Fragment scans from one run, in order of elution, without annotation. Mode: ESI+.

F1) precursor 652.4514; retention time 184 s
393.1906 100
635.3839 81
285.1299 75
636.3931 59
133.0892 40
286.1343 38
650.7131 36
637.4709 32
394.1972 31
309.1970 30
394.2300 30
168.9145 29
209.1543 29
554.8182 29
192.0909 27
522.9555 27
590.8015 27
650.1091 27
396.3112 27
641.6229 27
586.3116 26
143.0846 26

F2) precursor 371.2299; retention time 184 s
191.1430 100
133.0995 63
209.1521 58
137.0960 36
149.1332 36
121.1011 29
369.2250 23
210.1573 22
107.0874 17
263.1418 15
173.1304 14
173.0650 12
109.0668 12
301.0981 11
130.0783 10
348.1566 10
194.9339 9
95.0485 9
163.0258 9
205.0533 9
136.9834 9
315.1078 9

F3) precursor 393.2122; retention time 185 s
337.1527 100
203.2194 70
327.1754 57
338.0558 56
351.1309 53
391.1503 53
308.1278 50
373.0822 49
378.1694 49
347.3281 48
344.1938 47
122.9014 46
216.1039 46
150.0273 45
170.0908 45
309.1067 44
271.1496 43
310.1747 43
209.1601 42
277.1165 42
166.0610 41
222.7986 41

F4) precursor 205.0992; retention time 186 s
173.0587 100
190.0644 97
115.0554 64
145.0546 40
145.0698 35
170.1401 34
203.1144 34
109.9999 32
203.0648 32
174.0646 31
151.0772 30
117.0685 29
147.0538 29
155.0608 29
129.0409 28
143.0513 28
101.0380 28
144.0563 26
127.0553 26
175.0367 25
130.0170 24
117.0362 23

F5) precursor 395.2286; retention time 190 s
393.1945 100
331.1215 61
393.2357 61
167.0729 60
326.0999 60
181.0776 59
169.2147 56
180.9464 56
207.0930 56
306.0911 54
393.7193 53
171.9620 52
319.0909 52
111.0396 51
378.1306 51
379.2343 51
187.7796 49
378.2467 49
130.0533 47
195.0923 47
158.0712 45
389.7071 45

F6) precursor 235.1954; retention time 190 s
177.0910 100
180.0881 100
222.7600 97
233.1057 93
175.1525 92
192.1792 89
176.1495 80
215.0963 79
217.1173 79
229.1403 77
109.1022 69
162.9674 66
227.0545 66
164.1432 64
105.0702 62
192.9939 57
161.9554 51
233.1673 49
233.0790 30

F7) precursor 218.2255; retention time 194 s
151.0430 100
200.2038 94
95.0893 92
176.0994 92
201.0099 92
88.9171 91
143.1275 91
193.0741 87
185.1709 85
170.0597 81
171.0915 79
155.1055 77
163.0767 77
161.0935 76
185.0464 76
212.0538 76
82.9755 74
98.1131 74
153.0207 74
183.1132 70
185.1131 70
190.0417 70

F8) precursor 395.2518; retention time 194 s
384.2462 100
262.1559 78
393.2229 74
252.0626 73
234.1530 69
351.2071 63
241.0671 60
376.1212 60
210.1109 58
243.1479 58
127.1131 57
245.7926 57
133.0933 56
385.2299 56
232.1339 54
353.2426 54
373.2053 54
181.0538 53
254.1395 53
329.1871 53
167.1167 52
188.1153 52

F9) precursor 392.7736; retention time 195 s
391.2096 100
384.2282 60
210.1167 59
391.1071 55
93.0051 44
349.2333 44
177.1117 43
262.1518 43
160.1321 43
200.1884 42
219.1335 41
242.7943 40
354.2344 40
263.1580 39
385.2455 39
221.1334 39
207.1073 38
137.0743 37
258.0885 36
346.0831 36
116.9502 33
149.0347 33

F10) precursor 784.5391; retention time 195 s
129.1020 100
701.5233 74
781.0438 73
783.0287 69
707.0527 67
687.0616 65
732.0448 62
549.7816 61
780.3876 61
233.1533 59
738.1957 58
289.1302 56
329.2124 56
673.1068 55
307.1715 54
571.3171 54
781.0994 54
397.2190 53
604.7020 53
642.7073 53
681.7098 53
679.3892 52

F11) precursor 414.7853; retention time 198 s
406.2504 100
254.1395 64
406.7490 49
413.2678 39
167.0766 34
396.1292 33
181.0536 32
186.0874 31
208.1024 31
337.0871 31
397.1280 31
134.0899 30
227.1146 30
412.3544 30
123.0404 28
265.1664 28
290.0954 28
355.2090 28
371.2972 28
208.0622 27
399.1570 27
413.2377 27

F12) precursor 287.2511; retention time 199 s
184.1716 100
261.0864 46
144.1149 44
148.9689 41
141.0685 40
227.0666 40
245.1130 38
110.0647 37
191.1352 37
193.1184 36
285.2721 35
189.0527 32
168.9689 31
196.1390 30
185.1706 30
285.1242 27
165.0215 26
205.9492 23
225.1426 21
184.2379 12
227.1596 10

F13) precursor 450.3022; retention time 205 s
411.1398 100
98.9664 89
393.2220 83
423.6550 77
179.1121 76
203.1400 73
284.9024 71
224.1165 68
434.2347 67
150.0663 65
207.1044 65
223.0779 65
392.0836 65
429.0749 65
137.0253 64
221.1326 64
260.0680 64
233.1188 60
404.8785 60
181.0508 59
294.0813 59
393.1880 59

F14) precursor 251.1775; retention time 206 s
202.0496 100
173.1097 83
207.9532 80
234.0497 78
155.1155 73
135.0248 69
249.1128 64
93.0704 56
176.0599 56
203.0692 56
231.1383 53
203.1827 52
211.0901 52
191.0692 48
249.1487 48
247.1831 47
247.0674 36
177.2077 31
149.8154 25

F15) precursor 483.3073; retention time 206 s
177.1150 100
232.1317 89
481.2437 86
481.2725 72
137.0604 56
480.1325 54
464.9147 47
140.0800 46
285.1344 46
267.1602 44
320.6894 44
276.1609 43
386.7276 43
480.7957 43
189.0965 41
435.1396 41
420.3033 40
133.0848 39
210.1160 39
480.4335 39
251.1537 38
254.1365 38

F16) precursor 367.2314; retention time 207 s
309.1691 100
365.1903 79
251.1265 65
291.1539 44
319.0414 34
275.1656 33
93.0876 32
181.0831 32
357.6700 32
133.0893 31
351.1252 31
107.0871 30
323.1637 30
333.2036 30
183.1025 29
274.8817 28
279.9663 28
310.1625 28
279.1611 27
274.0312 27
78.8692 26
221.0793 26

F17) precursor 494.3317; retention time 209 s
199.1223 100
129.1026 75
265.1646 69
491.2573 68
439.1417 60
488.8876 60
243.1506 58
156.0138 53
288.1833 53
464.8842 52
171.1097 51
447.5344 50
221.1329 49
244.1666 48
267.1669 47
375.2108 47
213.1331 47
491.9069 47
131.0710 46
287.1842 45
375.2416 45
189.0471 43

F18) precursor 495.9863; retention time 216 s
493.2365 100
494.2742 79
331.1650 62
488.2726 61
486.6601 59
358.8525 55
191.1488 54
372.8824 54
493.2717 53
263.0870 51
494.2434 49
414.4810 48
129.1037 47
161.1157 45
323.2422 45
477.2672 44
123.0404 43
155.0757 43
162.9725 43
419.2265 43
437.2382 43
491.1879 43

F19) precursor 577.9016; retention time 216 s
574.7181 100
574.9394 64
571.3408 58
574.5193 55
560.9475 54
481.7644 53
573.0259 53
575.6359 53
575.8152 53
576.2220 53
133.0862 52
208.0822 51
424.1385 51
212.0886 50
575.5535 50
95.9275 49
339.1207 49
575.7206 49
575.9163 49
211.1391 48
562.1831 48
340.1300 47

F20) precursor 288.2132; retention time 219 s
171.0812 100
112.9943 60
113.0218 60
250.0888 60
159.0813 59
131.0813 58
174.9158 58
269.1895 57
95.0836 55
142.1294 55
237.0335 55
198.1088 52
128.0618 51
141.0709 51
144.1150 51
157.0747 51
160.1322 51
246.1940 49
175.0684 48
270.1938 48
271.1989 45
105.0682 44

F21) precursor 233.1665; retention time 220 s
216.1596 100
201.0918 75
207.1160 73
136.0534 60
153.0922 56
147.0105 54
135.1173 50
131.0833 48
231.1299 44
205.0990 37
226.1201 33
217.0470 25
104.9581 14
153.8342 13

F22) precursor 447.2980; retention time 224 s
199.1223 100
177.1132 89
133.0860 86
221.1374 77
265.1642 54
425.2904 40
155.1052 38
410.1003 38
438.9412 38
402.0959 37
180.1173 36
384.8935 35
134.0907 32
243.1470 32
190.1182 31
287.1941 31
310.1078 31
143.1035 31
173.0779 31
235.1281 31
88.0914 29
211.1851 29

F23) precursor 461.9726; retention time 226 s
133.0872 100
243.1501 70
177.1107 63
460.2630 47
221.1407 43
155.0974 41
373.1740 35
307.1645 31
222.1396 30
349.1771 28
459.7110 28
301.1981 28
276.1598 26
309.1933 25
459.2735 25
199.1266 24
274.9540 24
353.2216 24
367.1136 23
459.2332 23
432.7388 22
265.1626 22

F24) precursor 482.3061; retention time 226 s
476.9336 100
188.1042 77
298.1734 76
221.1422 71
177.1098 67
475.7986 46
461.9795 42
353.2011 42
469.9479 41
277.1097 40
462.2747 40
347.1016 39
474.9525 39
210.1231 38
349.1958 38
185.9922 38
199.1238 38
287.1841 38
336.1848 36
338.8611 36
371.7993 36
322.2017 34

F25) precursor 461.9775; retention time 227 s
133.0852 100
460.2004 86
244.9820 85
459.9245 85
243.1571 82
168.1059 73
460.2532 72
188.1037 71
460.2896 71
124.0800 67
265.1607 66
232.0928 65
265.1114 65
430.7582 65
199.1271 63
213.1680 63
263.0159 63
155.0979 62
349.1811 62
372.7209 62
440.2684 61
424.2613 60

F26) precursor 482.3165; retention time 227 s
199.1285 100
476.9330 99
265.1686 97
243.1516 73
210.1134 58
441.2739 56
266.1720 52
221.1352 51
177.1138 49
188.1042 45
270.8448 41
366.2334 38
346.1866 36
232.1328 34
393.1836 33
244.1449 33
474.9743 33
295.6771 32
477.9498 32
302.1037 31
277.0932 31
294.8427 31

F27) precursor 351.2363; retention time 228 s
349.2006 100
218.1832 41
174.0111 36
255.9540 36
307.2062 34
256.0240 34
339.7519 34
349.1654 34
99.0436 33
104.1075 32
155.1103 32
335.2187 32
331.2047 31
246.1202 29
315.1148 29
191.1075 29
317.2106 27
233.1308 27
196.9535 26
205.9004 26
225.0797 26
287.1639 26

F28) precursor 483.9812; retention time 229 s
441.1575 100
481.2739 97
267.1534 72
309.8627 71
133.0836 68
284.6974 63
442.1626 62
305.1378 61
276.1635 60
482.2847 59
265.1768 55
243.1488 52
477.2670 51
313.1080 50
339.8693 50
447.1135 50
366.1496 49
217.1143 48
221.1412 48
461.4878 48
176.0676 47
192.0854 47

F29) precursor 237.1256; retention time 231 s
235.1350 100
102.0909 89
195.1021 85
191.1019 84
126.9851 82
160.1319 80
189.1318 77
177.0882 74
95.0853 72
165.9968 70
137.9376 69
166.9596 69
219.1422 67
119.0838 66
221.1470 62
157.1268 57
177.0115 57
196.0691 57
217.1259 57
163.1147 56
141.0660 54
235.0459 54

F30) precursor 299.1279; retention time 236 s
197.0580 100
211.0603 97
171.0707 80
174.9446 78
251.1692 73
131.0766 70
241.0794 68
155.0807 66
258.2548 64
162.9751 61
180.0748 61
237.1074 61
273.1456 54
296.2866 54
238.9367 53
261.1701 53
173.1357 50
163.0157 49
171.1097 49
279.2374 49
165.0763 47
203.1059 47

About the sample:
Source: Homo sapiens
Instrument: maXis
Study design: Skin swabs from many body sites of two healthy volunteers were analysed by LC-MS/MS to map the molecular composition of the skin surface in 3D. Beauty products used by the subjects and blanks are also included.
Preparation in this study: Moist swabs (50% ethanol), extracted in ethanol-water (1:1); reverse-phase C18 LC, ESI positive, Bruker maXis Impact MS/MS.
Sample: extract: ethanol-water (1:1); clinical group: healthy; material: skin swab; method: electrospray ionization (positive), C18 reverse phase, maXis Impact
Data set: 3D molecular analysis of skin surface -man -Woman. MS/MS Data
